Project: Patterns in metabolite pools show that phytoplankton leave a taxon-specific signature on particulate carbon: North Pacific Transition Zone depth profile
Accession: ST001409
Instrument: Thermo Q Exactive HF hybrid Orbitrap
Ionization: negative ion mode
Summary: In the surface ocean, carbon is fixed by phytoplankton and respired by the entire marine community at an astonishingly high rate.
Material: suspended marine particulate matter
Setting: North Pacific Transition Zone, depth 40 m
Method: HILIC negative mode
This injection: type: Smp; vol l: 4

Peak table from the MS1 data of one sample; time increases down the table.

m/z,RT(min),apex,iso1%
171.066,1.51,1.1e5,-
207.070,1.55,4.2e5,-
201.069,1.55,3.3e5,-
165.040,1.55,1.5e5,-
103.998,1.55,1.4e5,-
80.011,1.55,1.4e5,-
328.159,1.56,2.6e5,-
130.930,1.56,1.6e5,-
194.062,1.58,3.5e5,-
278.144,1.59,4.6e5,-
300.128,1.59,3.8e5,-
132.056,1.61,3.8e5,-
313.182,1.61,3.5e5,-
239.060,1.61,1.5e5,-
289.182,1.62,4.7e5,-
329.177,1.62,4.4e5,-
338.240,1.62,3.7e5,-
289.145,1.62,2.9e5,-
291.197,1.62,2.5e5,-
336.224,1.62,2.0e5,-
309.172,1.62,1.9e5,-
285.187,1.62,1.2e5,-
117.091,1.62,1.0e5,-
61.027,1.64,3.4e5,-
199.170,1.64,2.9e5,-
273.150,1.64,2.0e5,-
352.218,1.64,1.6e5,-
215.074,1.64,1.4e5,-
134.894,1.64,1.3e5,-
261.150,1.65,3.3e5,-
185.154,1.65,2.1e5,-
98.024,1.65,1.2e5,-
391.214,1.67,1.9e5,-
307.192,1.67,1.8e5,-
305.177,1.68,2.8e5,-
401.089,1.68,2.3e5,-
345.171,1.68,1.8e5,-
315.197,1.68,1.7e5,-
102.055,1.68,1.2e5,-
361.167,1.68,1.2e5,-
